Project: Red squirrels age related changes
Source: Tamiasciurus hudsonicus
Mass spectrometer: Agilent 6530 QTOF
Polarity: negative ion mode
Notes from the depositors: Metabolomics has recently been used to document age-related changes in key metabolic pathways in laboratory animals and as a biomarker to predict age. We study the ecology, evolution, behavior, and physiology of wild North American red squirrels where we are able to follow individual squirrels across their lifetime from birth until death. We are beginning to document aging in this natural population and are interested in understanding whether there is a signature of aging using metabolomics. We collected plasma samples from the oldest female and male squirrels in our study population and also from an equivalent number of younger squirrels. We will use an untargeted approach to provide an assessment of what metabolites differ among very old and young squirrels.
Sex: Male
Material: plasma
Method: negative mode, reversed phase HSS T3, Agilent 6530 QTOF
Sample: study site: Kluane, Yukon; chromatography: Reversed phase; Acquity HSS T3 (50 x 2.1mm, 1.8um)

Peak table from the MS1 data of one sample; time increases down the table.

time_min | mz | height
5.01 | 175.062 | 4.1e3
5.02 | 287.023 | 6.7e3
5.02 | 369.083 | 1.8e3
5.04 | 343.104 | 3.1e3
5.05 | 249.134 | 7.7e3
5.05 | 239.105 | 3.0e3
5.06 | 245.012 | 1.9e3
5.07 | 341.089 | 1.6e3
5.12 | 232.118 | 1.5e3
5.17 | 137.024 | 5.8e3
5.17 | 265.075 | 3.5e3
5.17 | 293.115 | 2.1e3
5.23 | 815.239 | 2.2e3
5.23 | 769.232 | 1.6e3
5.25 | 274.010 | 1.9e3
5.25 | 161.046 | 1.7e3
5.26 | 257.071 | 1.5e3
5.27 | 427.128 | 3.9e3
5.27 | 383.100 | 3.0e3
5.31 | 327.075 | 1.5e3
5.35 | 261.103 | 5.5e3
5.36 | 259.108 | 4.3e3
5.36 | 151.040 | 3.8e3
5.37 | 249.134 | 7.5e3
5.37 | 107.050 | 2.8e3
5.37 | 555.243 | 1.6e3
5.38 | 239.104 | 2.7e3
5.42 | 230.103 | 2.4e3
5.43 | 161.049 | 1.5e3
5.45 | 197.008 | 2.8e3
5.46 | 266.996 | 3.2e3
5.46 | 263.902 | 2.5e3
5.46 | 264.908 | 2.4e3
5.46 | 359.036 | 2.3e3
5.47 | 261.902 | 3.2e3
5.47 | 131.071 | 4.3e3
5.47 | 262.910 | 4.2e3
5.48 | 206.028 | 1.7e3
5.51 | 203.092 | 1.9e3
5.52 | 357.120 | 2.1e3
5.54 | 273.145 | 1.6e3
5.57 | 187.007 | 3.7e3
5.61 | 383.100 | 1.7e3
5.62 | 363.144 | 1.5e3
5.65 | 189.029 | 1.9e3
5.66 | 199.058 | 4.3e3
5.66 | 59.015 | 2.6e3
5.66 | 295.088 | 1.8e3
5.69 | 243.032 | 1.7e3
5.70 | 267.090 | 5.3e3
5.70 | 165.020 | 2.8e3
5.72 | 265.075 | 8.3e3
5.73 | 160.842 | 8.8e3
5.73 | 336.072 | 2.8e3
5.74 | 164.836 | 3.1e3
5.75 | 250.025 | 7.5e3
5.75 | 259.816 | 1.5e3
5.76 | 407.123 | 7.6e3
5.76 | 74.025 | 6.6e3
5.76 | 352.908 | 4.4e3
5.76 | 197.808 | 1.5e3
5.77 | 255.822 | 3.9e3
5.77 | 257.819 | 3.5e3
5.77 | 261.054 | 2.5e3
5.77 | 328.041 | 2.4e3
5.77 | 322.024 | 2.4e3
5.78 | 317.938 | 1.9e3
5.79 | 151.039 | 4.1e3
5.80 | 163.043 | 2.4e3
5.80 | 211.064 | 1.5e3
5.87 | 159.066 | 6.3e3
5.90 | 165.019 | 4.9e3
5.90 | 172.040 | 3.3e3
5.90 | 173.038 | 1.8e3
5.94 | 188.092 | 5.4e3
5.94 | 279.054 | 5.3e3
5.97 | 188.038 | 3.2e3
5.98 | 103.040 | 1.6e3
6.03 | 241.075 | 5.7e3
6.05 | 230.997 | 3.4e3
6.08 | 397.115 | 2.4e3
6.10 | 170.082 | 2.6e3
6.12 | 261.045 | 2.3e3
6.13 | 201.076 | 2.1e3
6.19 | 140.986 | 3.6e3
6.21 | 510.155 | 1.6e3
6.31 | 199.058 | 4.7e3
6.31 | 189.030 | 2.6e3
6.31 | 191.025 | 1.7e3
6.32 | 265.075 | 5.0e3
6.33 | 245.048 | 4.0e3
6.33 | 208.061 | 3.6e3
6.35 | 245.050 | 4.3e3
6.35 | 412.173 | 2.2e3
6.37 | 341.125 | 4.8e3
6.43 | 135.044 | 1.9e3
6.43 | 299.068 | 2.5e3
6.43 | 267.055 | 1.9e3
6.46 | 305.107 | 2.4e3
6.46 | 158.082 | 1.9e3
